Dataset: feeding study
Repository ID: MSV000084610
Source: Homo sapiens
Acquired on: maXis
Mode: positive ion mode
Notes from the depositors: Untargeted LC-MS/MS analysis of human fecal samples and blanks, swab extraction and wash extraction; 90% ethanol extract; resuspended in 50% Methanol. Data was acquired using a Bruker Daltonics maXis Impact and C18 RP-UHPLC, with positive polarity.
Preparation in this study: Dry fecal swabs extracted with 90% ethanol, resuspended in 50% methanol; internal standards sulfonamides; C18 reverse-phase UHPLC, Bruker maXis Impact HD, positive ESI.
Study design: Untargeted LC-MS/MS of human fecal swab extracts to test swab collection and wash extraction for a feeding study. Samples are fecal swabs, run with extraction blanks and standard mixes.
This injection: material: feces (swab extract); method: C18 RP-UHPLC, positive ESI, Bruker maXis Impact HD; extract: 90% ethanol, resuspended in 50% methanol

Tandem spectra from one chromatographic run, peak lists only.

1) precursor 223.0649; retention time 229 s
162.0344[1.000]
190.0298[0.897]
165.0273[0.839]
207.0334[0.604]
223.0659[0.541]
208.0383[0.328]
179.0388[0.310]
163.0415[0.265]
193.0178[0.233]
107.0512[0.224]
135.0474[0.197]
134.0403[0.195]
164.0205[0.194]
91.0571[0.174]
133.0295[0.127]
164.0468[0.124]
106.0432[0.114]
180.0431[0.100]
179.0057[0.095]
194.0238[0.094]
149.0281[0.081]
121.0680[0.072]
119.0499[0.070]
163.1179[0.069]
148.0238[0.069]
178.0304[0.069]
191.0374[0.068]
147.0466[0.063]
137.0242[0.060]
145.0382[0.060]
147.0152[0.058]
95.0881[0.057]
122.0359[0.057]
131.0051[0.053]
147.0848[0.052]
118.0458[0.050]

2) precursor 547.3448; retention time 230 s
133.0885[1.000]
89.0613[0.906]
177.1148[0.310]
412.2944[0.294]
337.2586[0.278]
223.1499[0.157]
319.2493[0.130]
535.7709[0.118]
87.0456[0.087]
215.1459[0.085]
131.0745[0.077]
227.1486[0.071]
185.1339[0.066]
158.0854[0.061]
338.2662[0.060]
251.1469[0.059]
161.1369[0.058]
229.1592[0.056]
536.2780[0.055]
401.0868[0.053]
120.0837[0.053]
129.1045[0.052]
221.1423[0.051]
175.1001[0.050]
86.0980[0.050]
457.2253[0.050]
173.1313[0.049]
213.1691[0.049]
157.1068[0.048]
116.0728[0.047]
174.0621[0.047]
320.2529[0.047]
178.1198[0.044]
155.0839[0.042]
134.0950[0.040]
207.1170[0.039]

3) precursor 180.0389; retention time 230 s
165.0158[1.000]
137.0200[0.729]
180.0377[0.102]
123.0834[0.083]
106.0319[0.059]
136.0780[0.056]
166.0183[0.049]
167.0183[0.049]
93.0468[0.048]
137.0982[0.039]
105.0667[0.038]
97.9698[0.034]
120.0535[0.033]
122.0645[0.033]
139.0133[0.031]
125.0196[0.030]
107.0503[0.027]
138.0568[0.027]
166.0546[0.027]
110.0063[0.027]

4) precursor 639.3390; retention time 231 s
263.1453[1.000]
295.1724[0.720]
313.1842[0.642]
323.1679[0.498]
331.1943[0.489]
265.1616[0.442]
293.1575[0.380]
470.2402[0.349]
279.1399[0.334]
116.0731[0.309]
341.1786[0.305]
440.2278[0.260]
359.1902[0.234]
251.1451[0.231]
120.0834[0.229]
218.1066[0.229]
269.1553[0.191]
236.1194[0.186]
297.1518[0.166]
585.3065[0.164]
264.1479[0.156]
555.2933[0.129]
332.1996[0.129]
200.0957[0.127]
187.1475[0.125]
314.1880[0.122]
426.2108[0.117]
296.1767[0.115]
261.1292[0.112]
249.1282[0.103]
215.1440[0.102]
324.1711[0.095]
471.2415[0.095]
349.2072[0.094]
396.2000[0.094]
488.2505[0.094]

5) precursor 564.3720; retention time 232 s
249.1174[1.000]
89.0620[0.173]
133.0883[0.164]
250.1228[0.116]
177.1163[0.106]
162.0579[0.086]
221.1419[0.077]
307.1544[0.075]
136.0759[0.064]
267.1690[0.063]
323.1508[0.063]
159.0879[0.061]
209.0882[0.058]
160.0468[0.057]
189.0745[0.056]
547.3452[0.055]
116.0728[0.055]
187.0785[0.055]
321.1378[0.053]
349.0908[0.053]
337.1191[0.052]
470.3050[0.052]
120.0833[0.051]
129.1051[0.051]
401.1720[0.049]
259.0966[0.048]
229.1609[0.048]
219.1565[0.047]
110.0714[0.046]
201.1294[0.046]
295.1211[0.046]
217.1241[0.044]
213.1246[0.043]
201.0904[0.042]
303.1436[0.040]
301.1663[0.040]

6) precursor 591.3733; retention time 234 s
133.0890[1.000]
89.0615[0.870]
177.1163[0.505]
87.0461[0.086]
131.0717[0.083]
267.1680[0.075]
589.2390[0.071]
129.1058[0.066]
86.0977[0.061]
160.0464[0.057]
134.0951[0.055]
197.0841[0.053]
175.1006[0.051]
157.1365[0.048]
136.0782[0.042]
329.1668[0.041]
90.0656[0.037]
576.4053[0.037]
221.1434[0.036]
341.1669[0.034]
261.1656[0.034]
229.1591[0.032]
265.1697[0.031]
137.0620[0.030]
293.1510[0.029]
178.1215[0.029]
217.1230[0.029]
151.0790[0.028]
162.0555[0.028]
591.3788[0.027]
120.0837[0.027]
288.0952[0.027]
589.3293[0.025]
349.0980[0.025]
211.1457[0.025]
170.1046[0.024]

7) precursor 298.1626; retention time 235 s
298.1625[1.000]
283.1392[0.543]
268.1151[0.539]
240.1192[0.107]
269.1178[0.087]
284.1417[0.084]
266.1363[0.065]
150.0945[0.058]
120.0838[0.050]
147.0587[0.048]
136.0792[0.047]
282.1305[0.046]
151.1020[0.026]
255.1429[0.025]
254.1357[0.020]
241.1234[0.018]
267.1419[0.016]
161.0755[0.016]
162.0805[0.015]
120.0460[0.015]
285.1440[0.013]
148.0656[0.013]
168.1062[0.013]
149.0738[0.011]
93.0705[0.010]
223.0974[0.007]
267.1096[0.007]
270.1198[0.006]
177.1054[0.006]
251.1092[0.006]
253.0905[0.006]

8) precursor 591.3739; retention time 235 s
133.0887[1.000]
89.0616[0.703]
177.1160[0.241]
267.1613[0.206]
134.0921[0.114]
129.1052[0.108]
174.0631[0.107]
329.1679[0.096]
128.0558[0.093]
341.1711[0.091]
120.0837[0.086]
576.3989[0.084]
137.0639[0.079]
221.1449[0.077]
268.1671[0.075]
327.1484[0.071]
589.2461[0.071]
197.0850[0.069]
574.3903[0.069]
86.0993[0.068]
209.0871[0.067]
181.0916[0.063]
136.0789[0.062]
345.1697[0.062]
233.1651[0.061]
201.1291[0.059]
229.1261[0.057]
307.1807[0.057]
175.1034[0.055]
339.1811[0.054]
164.0732[0.054]
159.0925[0.054]
330.1613[0.054]
177.0570[0.051]
279.1271[0.051]
131.0743[0.050]

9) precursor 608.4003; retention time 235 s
133.0888[1.000]
89.0620[0.624]
177.1170[0.317]
592.3979[0.307]
263.1445[0.150]
591.3712[0.148]
129.1047[0.122]
134.0936[0.122]
137.0620[0.104]
267.1650[0.102]
593.3987[0.102]
265.1630[0.090]
283.1727[0.087]
120.0838[0.083]
323.1577[0.080]
160.0483[0.078]
116.0744[0.077]
86.0995[0.073]
178.1169[0.071]
187.1140[0.067]
255.2168[0.066]
183.1527[0.065]
162.0587[0.063]
175.1002[0.063]
131.0751[0.063]
90.0643[0.058]
219.1071[0.051]
87.0458[0.051]
164.0758[0.050]
155.0866[0.050]
180.1073[0.050]
189.1300[0.050]
281.1632[0.050]
249.1254[0.049]
221.1388[0.047]
177.0588[0.046]

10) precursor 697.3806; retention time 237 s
697.3806[1.000]
89.0614[0.018]
184.0773[0.017]
349.0944[0.015]
323.1171[0.013]
182.0900[0.012]
133.0909[0.012]
160.0468[0.012]
86.0983[0.011]
219.1097[0.010]
120.0864[0.010]
209.0851[0.010]
337.1727[0.010]
229.1575[0.010]
207.0711[0.009]
228.1398[0.009]
355.1288[0.009]
267.1624[0.009]
283.1239[0.009]
267.1281[0.008]
213.1299[0.008]
381.1971[0.008]
289.1522[0.008]
335.1609[0.008]
129.1057[0.008]
164.0780[0.008]
255.1412[0.008]
357.1545[0.008]
355.1750[0.007]
695.2794[0.007]
351.1930[0.007]
189.0741[0.007]
240.0337[0.007]
433.1622[0.007]
695.3854[0.007]
116.0726[0.007]

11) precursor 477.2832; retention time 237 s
187.1486[1.000]
120.0834[0.388]
116.0732[0.294]
215.1450[0.287]
263.1455[0.222]
188.1523[0.099]
86.0980[0.089]
264.1484[0.066]
216.1480[0.053]
121.0877[0.047]
267.1445[0.043]
149.1002[0.037]
185.1692[0.036]
142.1256[0.030]
84.0833[0.028]
166.0891[0.026]
160.0444[0.025]
233.1670[0.024]
70.0662[0.022]
126.0941[0.021]
362.2147[0.021]
107.0876[0.020]
129.1063[0.020]
237.1160[0.019]
143.1204[0.018]
165.1283[0.017]
151.0406[0.017]
174.0632[0.016]
246.1188[0.016]
277.1118[0.016]
251.1370[0.016]
213.1628[0.016]
231.1199[0.016]
117.0770[0.016]
169.1367[0.015]
130.0873[0.015]

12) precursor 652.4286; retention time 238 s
592.4018[1.000]
652.4241[0.900]
133.0893[0.548]
593.4039[0.435]
430.3448[0.370]
89.0619[0.311]
412.3309[0.285]
177.1167[0.262]
273.2299[0.155]
472.3556[0.152]
383.3055[0.131]
635.4014[0.123]
431.3477[0.087]
413.3360[0.079]
594.4039[0.069]
221.1436[0.067]
490.3675[0.066]
255.2166[0.056]
473.3548[0.050]
636.4000[0.049]
634.4141[0.048]
384.3102[0.046]
131.0749[0.042]
134.0910[0.042]
274.2306[0.042]
178.1232[0.040]
367.1618[0.040]
161.1371[0.032]
393.1967[0.031]
341.1661[0.029]
87.0456[0.029]
574.3901[0.029]
309.1970[0.029]
590.3839[0.028]
397.2513[0.027]
265.1695[0.027]

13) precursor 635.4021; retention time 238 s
133.0895[1.000]
592.4014[0.797]
89.0616[0.629]
145.0524[0.527]
593.4062[0.441]
163.0651[0.421]
127.0427[0.334]
177.1165[0.301]
115.0418[0.270]
574.3887[0.255]
295.1719[0.238]
85.0302[0.231]
120.0839[0.224]
133.0525[0.215]
323.1680[0.213]
263.1452[0.212]
174.0618[0.183]
91.0399[0.175]
97.0315[0.171]
255.2190[0.170]
273.2253[0.156]
329.1618[0.153]
293.1596[0.148]
116.0740[0.136]
472.3558[0.130]
331.1937[0.128]
430.3412[0.123]
383.3046[0.122]
313.1855[0.115]
134.0928[0.107]
412.3304[0.098]
393.1976[0.094]
341.1712[0.089]
73.0300[0.088]
212.0782[0.088]
137.0635[0.085]

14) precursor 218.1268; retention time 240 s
87.0281[1.000]
86.0983[0.493]
115.0242[0.167]
138.1307[0.117]
218.1275[0.112]
70.0671[0.102]
105.0725[0.095]
140.1478[0.092]
172.1204[0.088]
113.0444[0.081]
85.0118[0.077]
144.1055[0.075]
129.0733[0.073]
79.0541[0.069]
155.0962[0.068]
109.1053[0.066]
81.0728[0.063]
161.0420[0.061]
99.0468[0.049]
111.0453[0.049]
71.0524[0.047]
128.0672[0.047]
159.1194[0.044]
115.0596[0.041]
149.0973[0.041]
84.0858[0.039]
98.1023[0.039]

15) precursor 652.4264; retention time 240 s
592.4008[1.000]
652.4241[0.750]
430.3454[0.421]
593.4026[0.332]
412.3322[0.289]
273.2293[0.210]
383.3060[0.205]
431.3470[0.140]
413.3345[0.119]
255.2171[0.109]
472.3588[0.100]
594.4072[0.085]
133.0892[0.076]
634.4186[0.075]
384.3117[0.072]
339.1522[0.065]
345.1612[0.064]
527.7802[0.063]
274.2300[0.062]
329.1690[0.060]
341.1680[0.059]
367.1689[0.058]
490.3717[0.054]
116.0747[0.054]
351.1879[0.053]
635.4147[0.051]
337.1776[0.049]
528.2814[0.047]
161.1019[0.046]
195.1100[0.045]
89.0622[0.044]
326.2220[0.044]
70.0670[0.044]
160.0462[0.044]
177.1148[0.040]
147.1198[0.040]

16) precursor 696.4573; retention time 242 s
133.0893[1.000]
177.1173[0.430]
89.0614[0.311]
679.4282[0.184]
696.4643[0.136]
536.7883[0.104]
303.1421[0.100]
309.1981[0.089]
221.1462[0.086]
393.1985[0.078]
137.0628[0.075]
213.1316[0.074]
120.0840[0.071]
134.0939[0.071]
680.4329[0.071]
295.1612[0.067]
527.7812[0.067]
131.0744[0.066]
127.0419[0.064]
215.1438[0.063]
209.0916[0.060]
201.1292[0.057]
299.1416[0.055]
265.1125[0.055]
229.1624[0.055]
238.0850[0.053]
197.0845[0.051]
371.1750[0.049]
180.1065[0.046]
163.0756[0.045]
177.0585[0.044]
367.1452[0.044]
397.2418[0.044]
123.0451[0.043]
515.1916[0.043]
257.1428[0.042]

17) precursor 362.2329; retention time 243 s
89.0620[1.000]
133.0898[0.563]
73.0300[0.249]
102.0695[0.162]
80.0572[0.094]
120.0848[0.091]
189.0746[0.087]
177.1140[0.080]
87.0476[0.080]
206.1244[0.074]
124.0824[0.073]
187.1150[0.072]
151.1154[0.071]
145.1063[0.069]
159.1197[0.066]
185.0795[0.064]
135.0842[0.060]
81.0718[0.056]
109.0703[0.053]
165.0823[0.052]
90.0649[0.052]
243.1261[0.050]
149.0754[0.050]
185.1348[0.049]
286.1115[0.049]
235.1493[0.045]
208.1033[0.045]
137.0627[0.044]
287.1108[0.044]
95.0519[0.044]
149.0107[0.044]
241.1029[0.043]
157.0230[0.043]
134.0967[0.042]
161.1387[0.041]
107.0842[0.041]

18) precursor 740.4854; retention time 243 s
133.0895[1.000]
89.0620[0.483]
177.1172[0.406]
723.4597[0.306]
740.4818[0.237]
724.4637[0.105]
221.1459[0.100]
175.1017[0.083]
90.0652[0.061]
178.1207[0.055]
134.0936[0.054]
309.1975[0.052]
738.4374[0.049]
301.1282[0.046]
87.0464[0.045]
265.1743[0.040]
397.1953[0.040]
441.2785[0.035]
120.0858[0.035]
131.0765[0.033]
679.4093[0.032]
300.1485[0.032]
323.1126[0.031]
86.1000[0.031]
445.1909[0.030]
129.1048[0.029]
193.0898[0.026]
351.1833[0.026]
222.1485[0.026]
353.2342[0.025]
725.4774[0.025]
177.0568[0.025]
678.3939[0.025]
239.1533[0.024]
219.1287[0.023]
156.0884[0.023]

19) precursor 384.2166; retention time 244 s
384.2140[1.000]
184.0779[0.761]
309.0824[0.406]
89.0627[0.193]
85.0310[0.177]
326.0904[0.162]
281.0894[0.160]
381.7071[0.152]
260.1342[0.144]
313.1170[0.101]
215.0866[0.097]
216.0911[0.087]
382.2137[0.081]
163.1525[0.079]
185.0798[0.077]
145.1046[0.076]
95.0873[0.073]
253.0894[0.071]
123.0810[0.066]
233.0671[0.066]
193.0687[0.065]
159.0865[0.064]
111.0455[0.064]
189.0706[0.064]
280.0798[0.064]
151.0402[0.063]
359.6965[0.061]
311.0724[0.060]
165.0945[0.058]
310.0851[0.058]
195.1055[0.057]
161.1375[0.056]
81.0724[0.055]
142.0776[0.055]
93.0726[0.054]
251.0872[0.054]

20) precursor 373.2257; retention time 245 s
233.1611[1.000]
133.0901[0.584]
135.1207[0.513]
89.0615[0.508]
109.1028[0.429]
137.0983[0.362]
193.1637[0.333]
109.0692[0.275]
175.1501[0.266]
147.1201[0.256]
107.0888[0.236]
215.1480[0.230]
149.1375[0.220]
177.1199[0.211]
163.0836[0.181]
164.0751[0.174]
234.1628[0.173]
161.0997[0.172]
173.1396[0.170]
123.0829[0.166]
151.1142[0.165]
121.1032[0.164]
135.0841[0.163]
90.0659[0.159]
138.1051[0.158]
194.0855[0.158]
125.0984[0.154]
131.0853[0.147]
159.1212[0.146]
163.1150[0.142]
209.0862[0.141]
144.0874[0.133]
134.1003[0.129]
261.0573[0.129]
287.1474[0.129]
145.1093[0.128]

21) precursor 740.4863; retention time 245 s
133.0895[1.000]
738.4276[0.554]
177.1183[0.544]
89.0618[0.518]
678.4048[0.408]
740.4895[0.268]
412.3329[0.261]
303.1443[0.245]
131.0723[0.177]
134.0939[0.174]
323.1142[0.172]
679.4251[0.160]
723.4517[0.160]
367.2387[0.159]
273.2284[0.152]
245.1163[0.142]
397.1984[0.140]
299.1479[0.137]
87.0469[0.136]
648.3938[0.134]
445.1964[0.130]
415.2076[0.130]
209.0840[0.123]
215.1492[0.114]
724.4648[0.113]
267.1294[0.111]
136.0790[0.109]
303.1812[0.108]
461.1925[0.105]
251.1096[0.102]
143.1206[0.101]
343.1737[0.100]
223.0974[0.099]
293.1401[0.099]
458.2660[0.098]
235.1171[0.098]

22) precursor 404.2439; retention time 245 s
89.0620[1.000]
279.1423[0.969]
206.1237[0.908]
133.0894[0.642]
166.0909[0.581]
233.0783[0.444]
177.1165[0.422]
277.1040[0.418]
167.0768[0.414]
251.0887[0.375]
381.2095[0.300]
144.0820[0.286]
218.1045[0.277]
240.1163[0.262]
207.1249[0.228]
87.0476[0.208]
262.1328[0.194]
227.1081[0.192]
261.1328[0.184]
131.0742[0.180]
189.0485[0.176]
381.7134[0.167]
207.0593[0.165]
255.1231[0.165]
233.1358[0.131]
137.0637[0.126]
280.1428[0.125]
145.0211[0.124]
180.1054[0.122]
221.1425[0.120]
375.2105[0.117]
161.0695[0.116]
163.0344[0.114]
169.0950[0.113]

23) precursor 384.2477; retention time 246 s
89.0621[1.000]
260.1347[0.587]
133.0897[0.535]
73.0307[0.368]
259.1378[0.243]
102.0693[0.222]
87.0466[0.159]
261.1394[0.120]
80.0565[0.111]
124.0829[0.111]
177.1158[0.103]
161.0999[0.091]
120.0839[0.078]
71.0513[0.071]
179.1111[0.061]
201.1212[0.057]
90.0653[0.055]
145.1061[0.054]
201.0757[0.052]
109.0678[0.051]
160.0457[0.051]
149.1348[0.050]
183.1210[0.048]
184.0817[0.048]
210.0947[0.046]
237.1205[0.046]
153.0583[0.044]
123.0440[0.043]
236.0439[0.042]
99.0455[0.042]
338.1965[0.042]
309.0830[0.042]
197.0837[0.040]
97.0673[0.040]
198.0866[0.039]
163.0803[0.038]

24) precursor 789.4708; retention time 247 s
789.4712[1.000]
475.1738[0.018]
303.1443[0.010]
133.0888[0.009]
378.1210[0.008]
89.0629[0.007]
209.0872[0.006]
786.4506[0.006]
431.1915[0.006]
255.1270[0.006]
304.1477[0.006]
786.5198[0.005]

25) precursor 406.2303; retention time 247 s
406.2311[1.000]
206.1237[0.237]
279.1420[0.213]
403.7245[0.150]
89.0614[0.149]
133.0887[0.128]
166.0910[0.099]
233.0782[0.076]
177.1162[0.061]
179.0753[0.060]
403.2310[0.059]
280.1470[0.057]
381.7108[0.052]
251.0897[0.051]
262.1319[0.050]
196.0907[0.049]
120.0500[0.040]
219.1185[0.039]
261.1306[0.038]
163.0327[0.035]
189.0486[0.034]
277.1056[0.034]
131.0854[0.034]
404.2299[0.034]
197.1334[0.033]
207.1287[0.033]
190.0951[0.033]
121.1040[0.032]
221.1481[0.032]
148.0762[0.032]
179.0419[0.032]
169.0952[0.031]
322.1345[0.031]
233.1371[0.031]
255.1229[0.031]
83.0909[0.031]

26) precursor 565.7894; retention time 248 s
535.7775[1.000]
536.2797[0.625]
457.2202[0.359]
526.7723[0.359]
527.2740[0.224]
457.7211[0.196]
565.7890[0.195]
536.7814[0.182]
512.2588[0.108]
161.1372[0.088]
556.7826[0.076]
527.7755[0.074]
512.7606[0.070]
458.2216[0.068]
121.0681[0.067]
490.3652[0.066]
145.0535[0.062]
430.3451[0.058]
255.2186[0.057]
537.2841[0.043]
557.2822[0.042]
163.0646[0.032]
127.0416[0.031]
165.0957[0.029]
115.0418[0.029]
518.2602[0.029]
147.0856[0.028]
161.1009[0.027]
135.0843[0.027]
85.0307[0.026]
491.3692[0.025]
513.2596[0.025]
479.1515[0.024]
273.2297[0.024]
528.2719[0.023]
545.3637[0.021]

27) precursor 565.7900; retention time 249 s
535.7781[1.000]
536.2797[0.566]
457.2198[0.414]
526.7731[0.390]
527.2740[0.243]
457.7222[0.208]
536.7811[0.197]
565.7883[0.197]
512.2582[0.121]
161.1367[0.105]
121.0689[0.097]
490.3681[0.096]
527.7742[0.082]
458.2238[0.079]
145.0532[0.072]
430.3455[0.071]
255.2200[0.069]
556.7850[0.061]
512.7615[0.056]
557.2871[0.051]
133.0901[0.049]
89.0618[0.044]
147.1208[0.039]
537.2800[0.039]
165.0967[0.039]
479.1562[0.037]
115.0434[0.035]
518.2651[0.035]
161.1011[0.033]
97.0315[0.033]
163.0660[0.032]
491.3717[0.031]
517.7669[0.029]
85.0314[0.028]
135.0838[0.028]
137.0642[0.027]

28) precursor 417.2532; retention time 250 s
89.0623[1.000]
133.0895[0.621]
177.1194[0.355]
293.1595[0.331]
166.0931[0.291]
102.0702[0.276]
255.1309[0.275]
294.1613[0.258]
209.0830[0.238]
123.0467[0.227]
85.0320[0.217]
124.0833[0.217]
180.1066[0.206]
289.1411[0.180]
137.0631[0.167]
220.1413[0.153]
167.0735[0.150]
170.0667[0.140]
197.0877[0.124]
159.0952[0.122]
290.1455[0.115]
107.0751[0.113]
207.1049[0.111]
221.1530[0.111]
229.1223[0.111]
144.0825[0.111]
211.1008[0.108]
205.0911[0.101]
193.1043[0.100]
267.1278[0.099]
301.1658[0.098]
136.0771[0.093]
147.1226[0.093]
261.1446[0.093]
130.0892[0.092]
210.0709[0.091]

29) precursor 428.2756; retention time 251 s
89.0623[1.000]
133.0898[0.811]
73.0309[0.261]
102.0704[0.240]
177.1167[0.232]
124.0836[0.209]
87.0462[0.157]
80.0569[0.107]
134.0929[0.070]
90.0655[0.069]
131.0734[0.058]
159.1050[0.058]
181.0916[0.053]
155.1029[0.050]
209.0848[0.048]
146.0970[0.047]
425.7393[0.043]
144.0822[0.042]
385.1738[0.039]
426.3109[0.038]
163.0784[0.036]
115.0796[0.036]
71.0511[0.035]
304.1306[0.035]
223.1046[0.033]
161.1379[0.033]
163.1137[0.032]
179.0745[0.030]
121.1069[0.029]
178.1207[0.028]
211.0982[0.027]
218.0861[0.026]
123.0856[0.026]
291.2047[0.026]
305.1515[0.026]
425.2378[0.026]

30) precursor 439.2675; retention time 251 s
133.0898[1.000]
89.0624[0.927]
177.1178[0.427]
318.1695[0.196]
378.1089[0.165]
221.1444[0.121]
144.0822[0.120]
124.0821[0.107]
437.2547[0.087]
102.0714[0.083]
134.0943[0.078]
87.0471[0.074]
80.0571[0.070]
180.1087[0.067]
189.0723[0.060]
435.2366[0.060]
331.1792[0.059]
267.1273[0.053]
120.0854[0.051]
420.1589[0.050]
166.0958[0.050]
146.0999[0.049]
273.1314[0.044]
261.1409[0.044]
138.0952[0.043]
437.1935[0.043]
178.1229[0.041]
375.2125[0.039]
193.0688[0.038]
287.1609[0.038]
393.2255[0.038]
119.0884[0.036]
349.0895[0.036]

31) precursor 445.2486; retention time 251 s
250.1522[1.000]
137.0638[0.652]
267.1789[0.584]
251.1553[0.171]
179.0755[0.158]
268.1808[0.105]
89.0629[0.066]
445.2465[0.056]
133.0903[0.055]
72.0827[0.055]
318.1687[0.049]
138.0664[0.048]
177.1169[0.040]
251.0884[0.026]
114.0942[0.020]
277.1052[0.020]
252.1572[0.020]
319.1724[0.019]
180.0791[0.019]
151.0796[0.017]
320.1786[0.017]
425.7361[0.017]
221.1442[0.016]
249.1662[0.015]
269.1833[0.014]
233.0805[0.014]
189.0484[0.014]
160.0463[0.013]
122.0390[0.013]
179.0396[0.013]
123.0824[0.013]
240.1187[0.013]
174.0750[0.012]
283.1191[0.012]
237.1161[0.012]
218.1050[0.012]

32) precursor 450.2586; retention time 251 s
450.2584[1.000]
180.1076[0.329]
447.2512[0.174]
447.7519[0.112]
303.1799[0.091]
166.0924[0.085]
133.0896[0.082]
89.0621[0.080]
124.0790[0.062]
177.1175[0.058]
328.0997[0.043]
448.2451[0.039]
233.0810[0.036]
252.1586[0.031]
181.1098[0.030]
267.1299[0.029]
221.1451[0.028]
120.0852[0.027]
132.0153[0.025]
329.1043[0.024]
251.0906[0.020]
137.0641[0.019]
250.1532[0.018]
329.1840[0.016]
146.0615[0.016]
160.0473[0.016]
188.0776[0.015]
304.1787[0.015]
218.1041[0.015]
179.1080[0.015]
240.1216[0.015]
122.0685[0.015]
281.1059[0.014]
251.1556[0.014]
277.1077[0.014]
135.0843[0.014]

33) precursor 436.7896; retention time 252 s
89.0621[1.000]
133.0907[0.721]
177.1177[0.436]
378.1112[0.245]
181.0541[0.232]
167.0755[0.189]
180.1067[0.176]
124.0832[0.153]
144.0795[0.137]
199.0950[0.080]
120.0831[0.080]
160.0483[0.077]
261.1383[0.073]
233.0884[0.071]
166.0919[0.068]
131.0734[0.066]
102.0707[0.062]
134.0927[0.060]
303.1514[0.059]
234.0957[0.057]
420.1468[0.057]
289.1671[0.054]
305.1628[0.052]
435.2340[0.052]
139.0804[0.050]
221.1495[0.050]
391.2298[0.049]
128.0582[0.049]
175.1009[0.046]
349.1012[0.046]
225.1175[0.046]
162.1157[0.045]
227.1120[0.045]
192.1064[0.045]
287.1581[0.044]
87.0477[0.043]

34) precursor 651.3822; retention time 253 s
359.2091[1.000]
387.2047[0.655]
341.1979[0.611]
311.1865[0.596]
264.1310[0.546]
369.1935[0.521]
339.1807[0.470]
482.2805[0.369]
377.2225[0.340]
452.2712[0.319]
282.1411[0.302]
405.2139[0.269]
592.4083[0.266]
229.1620[0.264]
233.0862[0.261]
360.2135[0.236]
133.0900[0.224]
597.3508[0.213]
500.2939[0.203]
342.2036[0.186]
453.2784[0.179]
388.2102[0.163]
567.3380[0.138]
261.1655[0.137]
212.1360[0.130]
340.1891[0.127]
483.2842[0.122]
177.1206[0.122]
116.0745[0.121]
312.1893[0.121]
265.1358[0.115]
370.1966[0.112]
351.1810[0.108]
182.0905[0.104]
393.2272[0.102]
481.2744[0.098]

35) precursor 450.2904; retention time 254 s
180.1083[1.000]
89.0627[0.321]
133.0897[0.311]
303.1813[0.276]
124.0807[0.215]
448.3235[0.200]
233.0863[0.179]
181.1106[0.108]
102.0704[0.080]
160.0480[0.074]
177.1195[0.054]
128.0564[0.051]
166.0918[0.050]
131.0746[0.049]
279.2162[0.048]
174.0654[0.048]
289.0957[0.045]
73.0303[0.044]
237.1227[0.041]
87.0456[0.040]
80.0563[0.040]
375.1370[0.033]
304.1857[0.033]
308.1225[0.031]
120.0855[0.030]
146.0992[0.030]
357.1276[0.029]
111.0480[0.028]
155.1088[0.027]
123.0832[0.026]
134.0966[0.026]
447.7492[0.026]
111.0807[0.025]
135.1208[0.025]
105.0354[0.025]
123.0446[0.024]

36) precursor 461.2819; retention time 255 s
133.0901[1.000]
89.0623[0.565]
233.0862[0.477]
458.3055[0.396]
414.3148[0.388]
177.1168[0.325]
135.1202[0.286]
459.3128[0.273]
144.0806[0.236]
109.1056[0.186]
166.0936[0.167]
415.3168[0.166]
124.0831[0.158]
150.0635[0.158]
251.1353[0.148]
137.1013[0.124]
253.1532[0.118]
135.0840[0.100]
253.1108[0.097]
80.0563[0.094]
123.0457[0.091]
133.0340[0.089]
123.0832[0.089]
249.1190[0.082]
234.0863[0.081]
121.1047[0.080]
73.0303[0.080]
102.0721[0.079]
165.0950[0.079]
344.1899[0.076]
95.0894[0.074]
180.1089[0.074]
175.1550[0.072]
287.1530[0.071]
370.2991[0.070]
137.0648[0.070]

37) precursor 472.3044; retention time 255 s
345.1882[1.000]
133.0899[0.910]
89.0627[0.853]
344.1827[0.474]
177.1173[0.265]
286.1734[0.233]
73.0311[0.231]
346.1899[0.222]
102.0703[0.173]
124.0834[0.167]
80.0569[0.143]
469.2679[0.122]
285.1703[0.120]
343.1766[0.100]
87.0472[0.095]
155.1041[0.090]
198.0654[0.089]
180.0552[0.085]
267.1294[0.076]
271.1511[0.065]
470.2682[0.064]
233.0852[0.061]
287.1746[0.061]
469.7639[0.060]
123.0474[0.057]
90.0647[0.055]
134.0959[0.054]
111.0762[0.052]
209.0841[0.048]
180.1108[0.041]
131.0730[0.040]
221.1474[0.038]
166.0925[0.038]
347.1942[0.038]
272.1553[0.037]
325.1746[0.037]

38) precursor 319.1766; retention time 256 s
148.0807[1.000]
166.0916[0.674]
194.0880[0.588]
134.0643[0.185]
176.0766[0.173]
149.0853[0.135]
135.0712[0.087]
106.0685[0.069]
167.0948[0.062]
195.0923[0.058]
259.1524[0.054]
124.0792[0.052]
136.0792[0.040]
132.0848[0.039]
273.1691[0.033]
120.0851[0.032]
258.1211[0.032]
177.0823[0.031]
107.0755[0.027]
231.1575[0.026]
214.0932[0.024]
138.0957[0.020]
178.0918[0.020]
126.0963[0.019]
150.0941[0.018]
256.1055[0.017]
228.1087[0.016]
188.0770[0.014]
283.1567[0.013]
108.0826[0.013]
257.1397[0.011]
216.1087[0.010]

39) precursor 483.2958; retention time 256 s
133.0903[1.000]
89.0624[0.780]
177.1187[0.523]
144.0816[0.173]
102.0704[0.161]
124.0833[0.152]
221.1453[0.148]
166.0947[0.133]
156.0824[0.103]
134.0941[0.097]
110.0740[0.093]
131.0747[0.087]
466.3130[0.074]
80.0576[0.063]
345.1566[0.062]
209.0870[0.059]
481.2230[0.058]
438.3141[0.056]
180.1060[0.055]
481.2640[0.054]
360.1124[0.051]
146.0993[0.051]
479.2624[0.049]
331.1873[0.047]
419.2356[0.047]
90.0657[0.044]
299.1500[0.043]
164.0748[0.043]
420.3005[0.042]
317.2414[0.042]
347.1770[0.041]

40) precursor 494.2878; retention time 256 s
494.2874[1.000]
412.3362[0.371]
133.0904[0.282]
394.3246[0.205]
89.0626[0.168]
177.1186[0.116]
413.3387[0.110]
491.2782[0.083]
492.2905[0.073]
124.0842[0.069]
491.7806[0.066]
102.0715[0.054]
73.0303[0.049]
395.3265[0.041]
87.0468[0.026]
80.0572[0.025]
134.0944[0.024]
414.3447[0.023]
131.0730[0.023]
277.1048[0.022]
221.1457[0.022]
377.1277[0.020]
166.0934[0.019]
233.0836[0.019]
144.0806[0.019]
175.1006[0.015]
396.3404[0.015]
146.1006[0.015]
267.1310[0.015]
178.1219[0.014]
155.1056[0.013]
137.0648[0.013]
251.0936[0.013]
151.0472[0.013]
469.2671[0.012]
